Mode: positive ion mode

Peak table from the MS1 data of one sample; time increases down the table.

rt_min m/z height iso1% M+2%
0.05 275.893 1.0e1 - -
0.06 241.887 1.8e1 - -
0.08 111.028 1.4e1 - -
0.09 135.947 1.9e1 - -
0.12 112.957 1.1e1 - -
0.17 118.947 1.3e1 - -
0.18 139.964 1.9e1 - -
0.18 139.023 9.1e0 - -
0.19 112.957 1.5e1 - -
0.19 107.954 1.2e1 - -
0.22 118.943 1.7e1 - -
0.23 117.936 2.5e1 - -
0.23 107.958 9.2e0 - -
0.26 143.962 3.0e1 - -
0.30 145.932 2.2e1 - -
0.32 135.945 2.1e1 - -
0.32 111.029 1.1e1 - -
0.35 115.965 9.9e0 - -
0.36 139.966 1.0e1 - -
0.36 143.958 2.5e1 - -
0.37 186.962 2.8e1 - -
0.37 143.963 2.6e1 - -
0.38 135.950 1.6e1 - -
0.41 186.957 2.1e1 - -
0.41 145.935 3.2e1 - -
0.43 107.953 1.3e1 - -
0.45 111.025 1.3e1 - -
0.46 112.955 1.0e1 - -
0.50 135.944 1.4e1 - -
0.51 163.945 1.2e1 - -
0.53 258.889 1.7e1 - -
0.54 143.960 2.6e1 - -
0.54 140.960 8.1e0 - -
0.57 156.969 1.1e1 - -
0.57 186.958 2.6e1 - -
0.57 118.942 1.7e1 - -
0.59 139.968 1.1e1 - -
0.60 186.961 3.1e1 - -
0.60 143.962 2.2e1 - -
0.60 114.965 1.1e1 - -
0.61 142.965 1.9e1 - -
0.62 128.952 4.3e1 - -
0.64 143.959 3.1e1 - -
0.66 107.954 1.1e1 - -
0.69 146.166 4.6e1 - -
0.69 153.950 1.2e1 - -
0.70 129.026 4.0e1 - -
0.70 645.848 3.9e1 53 36
0.70 133.001 3.9e1 - -
0.70 105.004 3.8e1 - -
0.70 443.869 3.7e1 - -
0.70 301.897 3.6e1 - -
0.70 674.831 3.6e1 - -
0.70 442.869 2.9e1 - -
0.70 116.988 2.9e1 - -
0.70 481.855 2.5e1 - -
0.70 151.951 1.4e1 - -
0.70 110.264 1.0e1 - -
0.71 445.833 4.2e1 - -
0.71 556.862 3.4e1 - -
0.71 441.875 2.8e1 - -
0.71 152.039 2.8e1 - -
0.71 755.855 2.8e1 - -
0.71 244.873 2.2e1 - -
0.71 224.911 2.0e1 - -
0.71 153.036 2.0e1 - -
0.71 868.845 1.8e1 - -
0.71 468.905 1.6e1 - -
0.71 285.897 1.3e1 - -
0.72 123.041 4.6e1 - -
0.72 256.945 4.3e1 - -
0.72 215.918 3.3e1 - -
0.72 700.807 3.0e1 - -
0.72 130.021 2.5e1 - -
0.72 483.851 2.3e1 - -
0.72 245.872 1.4e1 - -
0.72 157.029 1.4e1 - -
0.72 336.917 1.2e1 - -
0.73 232.929 3.3e1 - -
0.73 149.953 2.7e1 - -
0.73 267.930 2.2e1 - -
0.74 102.021 1.5e1 - -
0.85 120.066 4.1e1 - -
0.85 109.029 1.3e1 - -
0.87 249.039 3.9e1 - -
0.88 252.979 1.6e1 - -
0.89 726.980 3.0e1 - -
0.89 517.004 2.6e1 - -
0.90 393.032 2.0e1 - -
0.92 129.056 3.6e1 - -
0.93 161.092 4.1e1 - -
0.94 134.046 4.4e1 - -
0.94 115.038 3.4e1 - -
0.94 1127.323 2.4e1 - -
0.95 448.168 3.8e1 - -
0.95 204.089 3.5e1 - -
0.95 306.133 2.6e1 - -
0.95 265.017 2.4e1 - -
0.96 189.042 1.5e1 - -
0.96 146.093 4.1e1 - -
0.96 337.082 3.6e1 - -
0.96 673.175 3.5e1 - -
0.96 777.131 2.9e1 - -
0.96 370.080 2.5e1 - -
0.97 775.142 3.3e1 - -
0.97 264.025 2.2e1 - -
0.98 776.114 3.2e1 - -
0.98 874.086 3.0e1 - -
0.98 1201.239 2.7e1 - -
0.98 306.002 2.5e1 - -
0.98 890.052 2.0e1 - -
0.98 157.009 1.6e1 - -
0.99 499.120 2.9e1 - -
1.00 277.970 4.1e1 - -
1.00 530.055 2.3e1 - -
1.01 501.026 2.9e1 - -
1.01 463.070 2.3e1 - -
1.01 497.022 1.8e1 - -
1.01 219.099 1.7e1 - -
1.01 174.893 1.4e1 - -
1.01 494.008 2.7e1 - -
1.02 261.041 2.8e1 - -
1.02 537.081 1.2e1 - -
1.03 455.107 2.3e1 - -
1.04 231.973 1.6e1 - -
1.08 205.950 3.0e1 - -
1.08 130.966 9.3e0 - -
1.09 219.096 9.1e0 - -
1.10 114.976 8.3e0 - -
1.11 247.042 3.9e1 - -
1.11 231.970 1.4e1 - -
1.11 277.113 9.4e0 - -
1.11 496.013 8.9e0 - -
1.12 325.045 1.7e1 - -
1.12 334.973 1.6e1 - -
1.12 241.930 1.2e1 - -
1.13 286.926 2.3e1 - -
1.13 159.943 1.1e1 - -
1.14 383.081 3.3e1 - -
1.14 147.074 1.7e1 - -
1.14 177.957 9.5e0 - -
1.15 143.960 1.5e1 - -
1.15 115.042 9.2e0 - -
1.15 368.003 9.1e0 - -
1.16 114.972 1.5e1 - -
1.17 139.032 1.8e1 - -
1.17 136.061 9.1e0 - -
1.18 127.038 1.5e1 - -
1.18 494.009 8.1e0 - -
1.18 396.035 2.2e1 - -
1.20 275.998 2.5e1 - -
1.20 514.127 1.6e1 - -
1.20 259.967 1.3e1 - -
1.23 277.101 3.3e1 - -
1.25 152.059 4.2e1 - -
1.25 158.962 3.6e1 - -
1.25 136.063 1.6e1 - -
1.25 111.027 9.5e0 - -
1.29 383.074 1.4e1 - -
1.29 135.947 1.0e1 - -
1.29 259.965 1.5e1 - -
1.29 405.983 9.1e0 - -
1.30 261.057 3.9e1 - -
1.30 322.084 1.2e1 - -
1.31 136.060 3.0e1 - -
1.31 306.004 9.1e0 - -
1.32 643.166 1.2e1 - -
1.32 189.043 1.1e1 - -
1.33 148.059 1.5e1 - -
1.34 117.936 1.3e1 - -
1.35 169.015 2.8e1 - -
1.35 322.081 2.4e1 - -
1.36 143.957 1.6e1 - -
1.36 143.033 1.2e1 - -
1.36 138.051 9.1e0 - -
1.37 158.964 4.4e1 - -
1.37 134.045 9.1e0 - -
1.38 130.969 3.2e1 - -
1.38 227.018 2.9e1 - -
1.38 115.966 9.2e0 - -
1.40 151.064 1.1e1 - -
1.41 111.025 9.1e0 - -
1.43 104.053 2.7e1 - -
1.43 175.027 1.1e1 - -
1.44 130.966 2.9e1 - -
1.44 348.076 2.7e1 - -
1.45 102.057 8.1e0 - -
1.47 143.034 3.6e1 - -
1.47 113.025 3.3e1 - -
1.48 141.019 3.6e1 - -
1.48 113.022 3.5e1 - -
1.48 125.022 3.1e1 - -
1.48 222.063 2.7e1 - -
1.48 187.023 1.3e1 - -
1.49 394.989 3.2e1 - -
1.49 364.059 1.2e1 - -
1.50 157.015 4.2e1 - -
1.50 189.124 3.8e1 - -
1.50 406.147 3.5e1 - -
1.50 439.993 3.5e1 - -
1.50 263.959 3.3e1 - -
1.50 544.143 2.8e1 - -
1.50 291.959 2.2e1 - -
1.50 323.083 1.0e1 - -
1.51 442.971 3.2e1 - -
1.51 147.032 2.6e1 - -
1.51 175.023 2.2e1 - -
1.51 568.148 1.9e1 - -
1.51 433.986 1.3e1 - -
1.51 287.978 3.3e1 - -
1.53 113.967 3.3e1 - -
1.53 261.054 2.3e1 - -
1.53 409.022 8.1e0 - -
1.54 188.092 1.8e1 - -
1.56 143.959 1.7e1 - -
1.56 145.930 1.1e1 - -
1.57 322.580 9.1e0 - -
1.58 130.051 3.7e1 - -
1.58 153.039 1.4e1 - -
1.59 256.132 1.9e1 - -
1.59 114.971 1.0e1 - -
1.59 241.885 8.1e0 - -
1.61 228.967 2.5e1 - -
1.61 111.977 9.1e0 - -
1.62 241.885 8.1e0 - -
1.63 130.968 4.3e1 - -
1.64 211.971 1.4e1 - -
1.65 143.960 2.4e1 - -
1.66 182.083 2.0e1 - -
1.66 115.966 9.1e0 - -
1.67 124.050 2.0e1 - -
1.67 193.932 1.0e1 - -
1.69 121.065 1.8e1 - -
1.72 322.587 2.0e1 48 -
1.73 145.930 1.9e1 - -
1.73 385.078 1.2e1 - -
1.74 113.965 3.2e1 - -
1.74 130.048 2.4e1 - -
1.75 117.936 1.4e1 - -
1.75 182.976 9.1e0 - -
1.78 135.946 1.3e1 - -
1.78 107.955 9.1e0 - -
1.81 337.091 9.7e0 - -
1.81 338.108 9.1e0 - -
1.81 190.071 8.1e0 - -
1.84 186.960 2.4e1 - -
1.84 112.961 1.4e1 - -
1.84 114.974 9.1e0 - -
1.85 267.063 1.4e1 - -
1.87 218.958 1.0e1 - -
1.87 184.985 9.6e0 - -
1.88 355.079 4.7e1 - -
1.88 115.965 1.4e1 - -
1.89 130.052 3.8e1 - -
1.89 119.052 3.7e1 - -
1.89 298.568 3.1e1 29 -
1.89 152.056 2.7e1 - -
1.89 275.564 2.0e1 - -
1.89 119.049 2.7e1 - -
1.89 485.115 2.6e1 - -
1.89 219.138 2.3e1 - -
1.89 308.578 1.8e1 - -
1.89 275.016 1.2e1 - -
1.89 200.947 8.1e0 - -
1.91 199.945 1.8e1 - -
1.91 182.971 1.0e1 - -
1.92 247.132 2.6e1 - -
1.92 142.051 2.2e1 - -
1.92 241.887 1.0e1 - -
1.93 430.158 1.4e1 - -
1.94 145.014 8.9e0 - -
1.95 159.031 1.0e1 - -
1.95 186.955 1.9e1 - -
1.99 241.153 3.6e1 - -
1.99 242.161 1.2e1 - -
2.00 121.063 1.0e1 - -
2.03 116.073 2.5e1 - -
2.04 116.070 2.4e1 - -
2.05 137.049 1.0e1 - -
2.06 115.963 1.0e1 - -
2.07 117.935 1.3e1 - -
2.08 143.958 1.3e1 - -
2.08 139.020 8.1e0 - -
2.09 241.152 2.3e1 - -
2.09 239.104 2.3e1 - -
2.09 136.066 1.6e1 - -
2.10 114.970 1.4e1 - -
2.11 145.934 2.0e1 - -
2.12 111.021 2.0e1 - -
2.14 275.111 4.7e1 - -
2.16 112.964 1.4e1 - -
2.17 203.140 1.4e1 - -
2.17 132.100 1.2e1 - -
2.18 143.960 1.3e1 - -
2.20 221.089 1.2e1 - -
2.22 154.988 8.7e0 - -
2.22 101.044 9.1e0 - -
2.23 150.056 1.7e1 - -
2.26 306.044 3.9e1 - -
2.26 201.123 9.1e0 - -
2.27 323.063 9.1e0 - -
2.29 112.017 1.2e1 - -
2.30 117.932 8.8e0 - -
2.33 189.121 1.8e1 - -
2.34 111.981 1.8e1 - -
2.36 143.956 1.1e1 - -
2.37 114.969 1.0e1 - -
2.38 142.969 9.1e0 - -
2.38 243.038 8.8e0 - -
2.38 111.021 2.6e1 - -
2.39 215.143 1.5e1 - -
2.39 115.965 1.3e1 - -
2.40 241.885 1.2e1 - -
2.41 318.169 1.5e1 - -
2.42 186.960 4.1e1 - -
2.42 111.017 2.0e1 - -
2.42 114.971 1.3e1 - -
2.43 145.932 2.1e1 - -
2.44 143.965 1.2e1 - -
2.47 215.138 1.4e1 - -
2.49 145.940 1.5e1 - -
2.49 154.989 1.0e1 - -
2.50 128.951 4.6e1 - -
2.50 171.996 1.1e1 - -
2.50 115.963 9.9e0 - -
2.51 116.070 1.5e1 - -
2.51 159.966 9.1e0 - -
2.53 189.956 4.3e1 - -
2.55 131.051 3.6e1 - -
2.55 338.106 1.7e1 - -
2.55 107.047 1.5e1 - -
2.56 149.056 2.8e1 - -
2.58 188.036 1.5e1 - -
2.59 137.061 2.6e1 - -
2.59 171.997 1.1e1 - -
2.59 156.965 9.1e0 - -
2.60 434.165 3.2e1 - -
2.60 375.191 9.1e0 - -
2.62 111.018 3.1e1 - -
2.63 145.932 1.5e1 - -
2.63 317.180 1.1e1 - -
2.65 384.119 4.5e1 - -
2.65 371.001 1.5e1 - -
2.65 422.159 1.2e1 - -
2.65 384.012 1.1e1 - -
2.66 186.955 3.3e1 - -
2.66 203.139 3.4e1 - -
2.66 217.102 2.6e1 - -
2.68 433.191 2.4e1 - -
2.70 111.983 1.7e1 - -
2.70 159.963 1.6e1 - -
2.71 308.093 3.4e1 - -
2.71 139.022 1.1e1 - -
2.72 404.148 3.4e1 - -
2.72 110.017 8.1e0 - -
2.74 201.121 1.3e1 - -
2.75 279.140 2.2e1 - -
2.76 145.934 2.1e1 - -
2.77 114.972 1.5e1 - -
2.77 516.236 1.0e1 - -
2.78 308.088 2.1e1 - -
2.78 143.959 1.3e1 - -
2.79 260.162 3.5e1 - -
2.79 143.123 1.2e1 - -
2.80 243.137 1.7e1 - -
2.81 112.018 1.3e1 - -
2.81 258.876 8.8e0 - -
2.82 112.959 1.2e1 - -
2.84 111.981 1.7e1 - -
2.85 159.030 2.2e1 - -
2.85 115.964 1.4e1 - -
2.87 132.100 1.8e1 - -
2.89 236.936 1.0e1 - -
2.90 235.149 2.4e1 - -
2.90 117.936 1.6e1 - -
2.90 112.961 1.2e1 - -
2.90 112.020 1.0e1 - -
2.92 143.964 9.1e0 - -
2.93 476.175 1.9e1 - -
2.93 193.931 8.1e0 - -
2.94 229.150 1.9e1 - -
2.94 115.965 1.5e1 - -
2.94 111.985 1.5e1 - -
2.96 139.991 8.1e0 - -
2.97 114.970 1.6e1 - -
2.97 112.958 1.2e1 - -
2.98 145.929 1.1e1 - -
2.98 159.966 9.5e0 - -
2.98 143.964 9.1e0 - -
3.00 169.980 1.3e1 - -
3.00 275.885 9.1e0 - -
3.02 100.507 9.1e0 - -
3.03 112.963 1.1e1 - -
3.06 115.964 1.5e1 - -
3.07 128.955 4.7e1 - -
3.07 112.958 1.5e1 - -
3.10 229.157 4.5e1 - -
3.11 229.159 4.2e1 - -
3.12 171.993 1.5e1 - -
3.12 116.071 1.3e1 - -
